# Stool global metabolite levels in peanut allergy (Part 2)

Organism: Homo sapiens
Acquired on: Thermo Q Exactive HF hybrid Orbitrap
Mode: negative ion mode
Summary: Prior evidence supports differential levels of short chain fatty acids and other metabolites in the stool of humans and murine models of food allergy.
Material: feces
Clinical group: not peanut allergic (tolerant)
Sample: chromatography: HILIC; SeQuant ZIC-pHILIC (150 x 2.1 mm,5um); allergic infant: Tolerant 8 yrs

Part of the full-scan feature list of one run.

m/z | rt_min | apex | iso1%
92.0243 | 2.72 | 6.5e4 | -
297.2801 | 2.72 | 5.0e4 | -
495.3143 | 2.72 | 4.3e4 | -
381.3370 | 2.74 | 2.1e5 | -
309.1452 | 2.74 | 1.8e5 | -
367.3576 | 2.74 | 1.4e5 | 18
653.5152 | 2.74 | 1.4e5 | -
287.2299 | 2.74 | 1.3e5 | 36
383.3529 | 2.74 | 1.3e5 | -
337.3110 | 2.74 | 1.2e5 | -
541.3202 | 2.74 | 1.2e5 | -
365.3421 | 2.74 | 1.1e5 | -
387.1842 | 2.74 | 1.1e5 | -
651.4989 | 2.74 | 8.0e4 | -
301.1371 | 2.74 | 4.1e4 | -
301.1481 | 2.74 | 3.6e4 | -
283.3501 | 2.78 | 2.4e5 | -
314.1191 | 2.78 | 1.8e5 | -
121.0286 | 2.78 | 1.5e5 | -
373.1688 | 2.78 | 1.4e5 | -
304.2360 | 2.78 | 1.1e5 | -
493.2936 | 2.78 | 8.9e4 | -
431.3527 | 2.78 | 8.5e4 | -
248.6269 | 2.78 | 7.2e4 | -
183.0102 | 2.78 | 5.7e4 | -
282.1649 | 2.81 | 2.1e5 | -
220.1784 | 2.81 | 1.8e5 | -
286.7240 | 2.81 | 1.8e5 | -
241.1483 | 2.81 | 1.6e5 | -
309.1524 | 2.81 | 1.6e5 | -
280.1323 | 2.81 | 1.5e5 | -
282.3714 | 2.81 | 1.5e5 | -
327.2899 | 2.81 | 1.5e5 | -
309.1273 | 2.81 | 1.3e5 | -
527.2690 | 2.81 | 1.3e5 | -
280.1507 | 2.81 | 1.1e5 | -
256.1607 | 2.81 | 1.0e5 | -
281.0786 | 2.81 | 6.3e4 | -
459.3491 | 2.81 | 6.3e4 | -
96.2310 | 2.81 | 5.7e4 | -
77.7589 | 2.81 | 4.8e4 | -
274.1410 | 2.84 | 2.3e5 | -
513.2892 | 2.84 | 2.1e5 | -
511.2730 | 2.84 | 2.0e5 | -
283.1374 | 2.84 | 1.9e5 | -
241.1170 | 2.84 | 1.8e5 | -
165.9783 | 2.84 | 1.8e5 | -
325.2381 | 2.84 | 1.8e5 | -
321.1739 | 2.84 | 1.8e5 | -
415.3584 | 2.84 | 1.7e5 | -
499.3102 | 2.84 | 1.6e5 | -
372.2908 | 2.84 | 1.4e5 | -
266.6904 | 2.84 | 1.4e5 | -
397.2050 | 2.84 | 1.4e5 | -
401.2003 | 2.84 | 1.4e5 | -
537.3240 | 2.84 | 1.4e5 | -
497.2946 | 2.84 | 1.4e5 | -
107.8851 | 2.84 | 1.4e5 | -
569.3142 | 2.84 | 8.7e4 | -
77.9471 | 2.84 | 7.4e4 | -
317.1433 | 2.84 | 7.0e4 | -
359.1537 | 2.84 | 6.7e4 | -
121.7924 | 2.84 | 6.6e4 | -
339.2322 | 2.84 | 6.4e4 | -
86.3694 | 2.84 | 6.4e4 | -
86.3677 | 2.84 | 6.2e4 | -
467.2781 | 2.84 | 6.1e4 | -
539.3055 | 2.84 | 5.5e4 | -
387.2200 | 2.84 | 5.2e4 | -
551.2056 | 2.84 | 5.1e4 | -
184.4896 | 2.84 | 4.8e4 | -
327.2327 | 2.86 | 2.5e5 | 27
315.1270 | 2.86 | 2.2e5 | 32
331.2642 | 2.86 | 2.1e5 | -
251.2017 | 2.86 | 2.0e5 | -
317.1422 | 2.86 | 2.0e5 | -
283.1795 | 2.86 | 2.0e5 | -
813.3890 | 2.86 | 1.9e5 | -
403.2848 | 2.86 | 1.9e5 | -
323.1687 | 2.86 | 1.7e5 | -
328.2490 | 2.86 | 1.6e5 | -
475.3432 | 2.86 | 8.0e4 | -
509.2885 | 2.86 | 7.9e4 | -
555.3364 | 2.86 | 6.9e4 | -
316.6366 | 2.86 | 6.6e4 | -
256.2034 | 2.86 | 6.3e4 | -
341.2697 | 2.86 | 6.2e4 | -
77.9508 | 2.86 | 5.8e4 | -
70.7024 | 2.86 | 5.6e4 | -
121.7944 | 2.86 | 5.3e4 | -
239.2687 | 2.86 | 5.3e4 | -
374.2443 | 2.86 | 5.2e4 | -
101.0597 | 2.86 | 4.3e4 | -
121.7963 | 2.86 | 4.0e4 | -
248.1251 | 2.90 | 2.3e5 | -
326.3064 | 2.90 | 2.1e5 | -
841.4188 | 2.90 | 1.8e5 | -
551.3052 | 2.90 | 1.7e5 | -
301.2382 | 2.90 | 1.6e5 | -
321.2415 | 2.90 | 1.5e5 | -
333.2069 | 2.90 | 1.5e5 | -
509.2576 | 2.90 | 1.3e5 | -
107.8911 | 2.90 | 1.3e5 | -
289.0781 | 2.90 | 1.2e5 | -
121.7996 | 2.90 | 7.0e4 | -
77.9499 | 2.90 | 6.8e4 | -
86.3719 | 2.90 | 6.6e4 | -
324.1323 | 2.90 | 6.0e4 | -
271.3089 | 2.90 | 4.8e4 | -
399.2211 | 2.93 | 2.3e5 | -
257.2123 | 2.93 | 2.3e5 | -
553.3210 | 2.93 | 2.1e5 | -
302.1009 | 2.93 | 1.9e5 | -
303.1092 | 2.93 | 1.9e5 | -
347.2230 | 2.93 | 1.7e5 | -
507.3331 | 2.93 | 1.6e5 | -
223.1699 | 2.93 | 1.5e5 | -
317.0661 | 2.93 | 1.4e5 | -
280.1328 | 2.93 | 1.4e5 | -
237.1860 | 2.93 | 1.4e5 | -
291.1604 | 2.93 | 1.3e5 | -
521.3117 | 2.93 | 1.3e5 | -
537.1786 | 2.93 | 1.2e5 | -
107.8887 | 2.93 | 1.2e5 | -
369.1738 | 2.93 | 1.1e5 | -
298.0343 | 2.93 | 1.1e5 | -
278.1290 | 2.93 | 6.7e4 | -
280.3440 | 2.93 | 6.6e4 | -
96.2326 | 2.93 | 6.4e4 | -
184.4961 | 2.93 | 6.0e4 | -
96.2341 | 2.93 | 5.9e4 | -
227.1402 | 2.93 | 5.8e4 | -
287.2229 | 2.96 | 2.4e5 | -
266.1887 | 2.96 | 2.4e5 | -
247.1702 | 2.96 | 2.0e5 | -
289.1811 | 2.96 | 1.6e5 | -
419.2914 | 2.96 | 1.6e5 | -
337.2383 | 2.96 | 1.5e5 | -
197.1541 | 2.96 | 1.5e5 | -
369.2646 | 2.96 | 1.4e5 | -
254.1890 | 2.96 | 1.4e5 | -
255.1968 | 2.96 | 1.3e5 | -
385.2596 | 2.96 | 1.3e5 | -
249.1858 | 2.96 | 1.2e5 | -
235.1698 | 2.96 | 9.1e4 | -
227.2634 | 2.96 | 8.7e4 | -
355.2640 | 2.96 | 5.7e4 | -
96.2357 | 2.96 | 4.1e4 | -
187.1335 | 2.99 | 2.4e5 | -
282.1382 | 2.99 | 2.0e5 | -
375.1848 | 2.99 | 2.0e5 | -
230.1596 | 2.99 | 1.8e5 | -
246.1277 | 2.99 | 1.8e5 | -
385.1669 | 2.99 | 1.6e5 | -
523.3280 | 2.99 | 1.5e5 | -
275.6959 | 2.99 | 1.5e5 | -
214.1120 | 2.99 | 1.5e5 | -
461.3272 | 2.99 | 1.5e5 | -
481.3540 | 2.99 | 1.3e5 | -
234.1277 | 2.99 | 1.3e5 | -
211.1700 | 2.99 | 1.3e5 | -
284.1540 | 2.99 | 1.2e5 | -
194.0961 | 2.99 | 1.2e5 | -
599.2110 | 2.99 | 1.1e5 | -
491.3376 | 2.99 | 1.1e5 | -
274.6431 | 2.99 | 1.0e5 | -
229.1518 | 2.99 | 1.0e5 | -
271.1914 | 2.99 | 9.9e4 | -
197.0726 | 2.99 | 9.7e4 | -
114.9352 | 2.99 | 9.7e4 | -
239.0853 | 2.99 | 9.5e4 | -
268.1548 | 2.99 | 9.3e4 | -
277.1455 | 2.99 | 8.8e4 | -
298.2750 | 3.02 | 2.5e5 | -
187.0882 | 3.02 | 2.1e5 | -
515.0136 | 3.02 | 2.1e5 | -
265.1808 | 3.02 | 2.1e5 | 39
387.2750 | 3.02 | 2.0e5 | -
345.2105 | 3.02 | 2.0e5 | -
971.4408 | 3.02 | 1.7e5 | -
505.3539 | 3.02 | 1.6e5 | -
216.1441 | 3.02 | 1.5e5 | -
453.3227 | 3.02 | 1.5e5 | -
419.2808 | 3.02 | 1.4e5 | -
519.3328 | 3.02 | 1.2e5 | -
455.3823 | 3.02 | 1.2e5 | -
475.3063 | 3.02 | 1.1e5 | -
256.1411 | 3.02 | 1.1e5 | -
357.2644 | 3.02 | 1.1e5 | -
433.2959 | 3.02 | 1.0e5 | -
292.1517 | 3.02 | 9.7e4 | -
288.2022 | 3.02 | 9.4e4 | -
493.3538 | 3.02 | 9.2e4 | -
201.1037 | 3.02 | 8.9e4 | -
307.1913 | 3.02 | 8.8e4 | -
289.2100 | 3.02 | 8.5e4 | -
215.1018 | 3.02 | 7.9e4 | -
206.0819 | 3.05 | 2.3e5 | -
276.2018 | 3.05 | 1.5e5 | -
232.1121 | 3.05 | 1.4e5 | -
311.1864 | 3.05 | 1.3e5 | -
319.1915 | 3.05 | 1.2e5 | -
192.0802 | 3.05 | 1.1e5 | -
421.3075 | 3.05 | 1.1e5 | -
297.2071 | 3.05 | 9.9e4 | -
480.3412 | 3.05 | 9.9e4 | -
549.3801 | 3.05 | 8.8e4 | -
391.1793 | 3.05 | 8.5e4 | -
261.1496 | 3.05 | 8.5e4 | -
285.1618 | 3.05 | 8.3e4 | -
310.0982 | 3.05 | 7.8e4 | -
333.0615 | 3.05 | 7.7e4 | -
379.2130 | 3.05 | 7.4e4 | -
489.3219 | 3.05 | 7.0e4 | -
106.0402 | 3.08 | 2.1e5 | -
487.1974 | 3.08 | 2.0e5 | 34
531.2998 | 3.08 | 1.7e5 | -
273.1784 | 3.08 | 1.7e5 | -
451.3068 | 3.08 | 1.7e5 | -
455.0311 | 3.08 | 1.3e5 | -
226.1120 | 3.08 | 1.3e5 | -
227.1651 | 3.08 | 1.1e5 | -
489.2135 | 3.08 | 1.1e5 | -
223.1338 | 3.08 | 1.1e5 | -
551.3960 | 3.08 | 9.3e4 | -
349.2021 | 3.08 | 8.7e4 | -
317.1757 | 3.08 | 7.9e4 | -
543.2634 | 3.08 | 7.5e4 | -
250.1573 | 3.08 | 7.4e4 | -
503.3381 | 3.08 | 7.2e4 | -
207.1040 | 3.08 | 7.1e4 | -
509.3489 | 3.08 | 6.0e4 | -
212.6431 | 3.11 | 2.4e5 | -
345.2185 | 3.11 | 2.4e5 | -
169.1228 | 3.11 | 2.3e5 | -
204.1439 | 3.11 | 1.6e5 | -
259.1914 | 3.11 | 1.5e5 | -
305.1065 | 3.11 | 1.4e5 | -
232.0772 | 3.11 | 1.4e5 | -
305.1761 | 3.11 | 1.3e5 | -
911.4216 | 3.11 | 1.3e5 | -
375.4210 | 3.11 | 1.2e5 | -
298.1449 | 3.11 | 1.0e5 | -
249.1782 | 3.11 | 8.2e4 | -
478.3253 | 3.11 | 8.1e4 | -
259.6647 | 3.11 | 8.1e4 | -
458.2273 | 3.11 | 7.5e4 | -
202.1284 | 3.11 | 7.4e4 | -
207.0853 | 3.11 | 7.4e4 | -
539.1905 | 3.11 | 7.1e4 | -
531.3173 | 3.11 | 6.9e4 | -
291.1893 | 3.11 | 5.9e4 | -
366.1745 | 3.14 | 2.5e5 | 24
333.1459 | 3.14 | 2.2e5 | -
321.2074 | 3.14 | 2.0e5 | -
203.1361 | 3.14 | 1.9e5 | -
445.2962 | 3.14 | 1.9e5 | 33
100.9847 | 3.14 | 1.8e5 | -
457.2244 | 3.14 | 1.5e5 | -
282.1837 | 3.14 | 1.4e5 | -
433.3324 | 3.14 | 1.3e5 | -
284.1993 | 3.14 | 1.1e5 | -
393.1192 | 3.14 | 9.3e4 | -
421.2962 | 3.14 | 8.7e4 | -
320.2281 | 3.14 | 8.1e4 | -
281.1759 | 3.14 | 8.1e4 | -
525.3799 | 3.14 | 8.1e4 | -
351.2176 | 3.14 | 7.5e4 | -
96.9689 | 3.14 | 5.8e4 | -
165.0404 | 3.17 | 1.9e5 | -
238.6590 | 3.17 | 1.8e5 | -
524.3676 | 3.17 | 1.0e5 | -
205.0978 | 3.17 | 6.9e4 | -
245.6487 | 3.17 | 6.8e4 | -
533.3125 | 3.17 | 6.2e4 | -
272.1707 | 3.17 | 6.1e4 | -
199.1335 | 3.20 | 1.8e5 | -
214.1020 | 3.20 | 1.6e5 | -
375.1585 | 3.20 | 1.1e5 | -
263.6324 | 3.20 | 1.0e5 | -
178.0830 | 3.20 | 1.0e5 | -
273.1612 | 3.20 | 9.6e4 | -
291.1442 | 3.20 | 9.6e4 | -
381.2648 | 3.20 | 8.7e4 | -
223.1813 | 3.20 | 6.8e4 | -
185.1114 | 3.20 | 6.7e4 | -
290.1360 | 3.20 | 6.4e4 | -
283.1550 | 3.20 | 6.0e4 | -
300.1602 | 3.23 | 2.2e5 | -
270.1839 | 3.23 | 1.7e5 | -
214.1447 | 3.23 | 1.4e5 | -
420.2295 | 3.23 | 1.0e5 | -
258.1549 | 3.23 | 8.1e4 | -
262.1816 | 3.23 | 7.5e4 | -
209.1362 | 3.23 | 7.0e4 | -
522.3516 | 3.23 | 6.6e4 | -
464.3099 | 3.23 | 6.2e4 | -
335.1868 | 3.23 | 5.1e4 | -
452.2782 | 3.26 | 2.2e5 | -
425.2907 | 3.26 | 2.2e5 | -
378.1554 | 3.26 | 1.7e5 | -
847.4985 | 3.26 | 1.6e5 | -
449.2910 | 3.26 | 1.6e5 | -
497.3484 | 3.26 | 1.5e5 | -
461.2452 | 3.26 | 1.3e5 | -
235.1071 | 3.26 | 1.2e5 | -
177.1204 | 3.26 | 1.1e5 | -
535.3275 | 3.26 | 1.0e5 | -
283.6929 | 3.26 | 9.9e4 | -
553.3383 | 3.26 | 9.7e4 | -
379.2493 | 3.26 | 9.1e4 | -
541.3745 | 3.26 | 8.5e4 | -
367.2130 | 3.26 | 8.1e4 | -
311.1507 | 3.26 | 7.7e4 | -
257.0819 | 3.26 | 7.7e4 | -
240.1095 | 3.26 | 7.7e4 | -
168.1148 | 3.26 | 6.9e4 | -
367.1506 | 3.26 | 6.8e4 | -
259.1626 | 3.29 | 2.1e5 | -
213.1492 | 3.29 | 1.7e5 | -
295.1189 | 3.29 | 1.5e5 | -
259.1816 | 3.29 | 1.4e5 | -
209.0930 | 3.29 | 1.4e5 | -
193.0885 | 3.29 | 1.3e5 | -
482.2646 | 3.29 | 1.3e5 | -
85.0284 | 3.29 | 1.2e5 | -
206.0780 | 3.29 | 1.0e5 | -
372.2750 | 3.29 | 9.7e4 | -
555.3534 | 3.29 | 9.5e4 | -
212.0961 | 3.29 | 9.4e4 | -
219.1492 | 3.29 | 8.1e4 | -
156.0661 | 3.29 | 7.5e4 | -
469.2261 | 3.32 | 2.4e5 | -
232.1009 | 3.32 | 2.3e5 | -
521.3478 | 3.32 | 2.3e5 | -
276.1607 | 3.32 | 2.2e5 | -
328.1190 | 3.32 | 2.1e5 | -
371.2434 | 3.32 | 1.9e5 | -
257.1658 | 3.32 | 1.8e5 | -
317.1867 | 3.32 | 1.8e5 | -
248.6723 | 3.32 | 1.7e5 | -
231.1493 | 3.32 | 1.7e5 | -
248.0926 | 3.32 | 1.6e5 | -
496.3356 | 3.32 | 1.6e5 | -
355.2489 | 3.32 | 1.5e5 | -
491.3018 | 3.32 | 1.2e5 | -
264.1382 | 3.32 | 1.2e5 | -
297.2629 | 3.32 | 8.8e4 | -
277.1555 | 3.35 | 2.0e5 | -
233.1016 | 3.35 | 2.0e5 | -
467.2427 | 3.35 | 2.0e5 | -
438.2852 | 3.35 | 2.0e5 | -
246.0750 | 3.35 | 1.7e5 | -
537.3435 | 3.35 | 1.5e5 | -
459.2751 | 3.35 | 1.5e5 | -
255.6614 | 3.35 | 1.4e5 | -
475.2674 | 3.35 | 1.4e5 | -
353.2334 | 3.35 | 1.4e5 | -
479.3016 | 3.35 | 1.2e5 | -
124.0752 | 3.35 | 1.2e5 | -
391.5660 | 3.35 | 1.2e5 | -
195.0856 | 3.35 | 1.2e5 | -
291.1712 | 3.35 | 1.1e5 | -
230.1418 | 3.35 | 1.1e5 | -
253.0351 | 3.35 | 9.0e4 | -
325.2021 | 3.38 | 2.5e5 | -
247.0824 | 3.38 | 2.3e5 | -
238.1081 | 3.38 | 2.1e5 | -
233.1169 | 3.38 | 2.0e5 | -
291.1606 | 3.38 | 2.0e5 | -
289.1116 | 3.38 | 1.9e5 | -
315.1351 | 3.38 | 1.6e5 | -
285.2071 | 3.38 | 1.6e5 | -
227.0710 | 3.38 | 1.2e5 | -
387.2388 | 3.38 | 1.2e5 | -
235.1627 | 3.38 | 1.2e5 | -
190.1283 | 3.38 | 1.2e5 | -
269.1127 | 3.38 | 1.1e5 | -
121.0288 | 3.38 | 1.1e5 | -
180.0802 | 3.38 | 1.1e5 | -
413.2394 | 3.38 | 6.0e4 | -
448.3071 | 3.41 | 1.9e5 | -
283.6480 | 3.41 | 1.4e5 | -
107.8860 | 3.41 | 1.3e5 | -
391.0058 | 3.41 | 1.2e5 | -
77.9480 | 3.41 | 1.2e5 | -
351.1557 | 3.41 | 9.5e4 | -
77.7609 | 3.41 | 5.7e4 | -
511.3265 | 3.44 | 2.4e5 | -
301.1442 | 3.44 | 2.4e5 | -
336.1509 | 3.44 | 2.3e5 | -
270.1202 | 3.44 | 2.2e5 | -
194.9884 | 3.44 | 1.6e5 | -
307.1381 | 3.44 | 1.6e5 | -
96.2322 | 3.44 | 1.4e5 | -
239.0924 | 3.44 | 8.1e4 | -
223.1082 | 3.44 | 7.9e4 | -
86.3705 | 3.44 | 7.4e4 | -
70.7012 | 3.44 | 6.6e4 | -
256.1679 | 3.47 | 2.5e5 | -
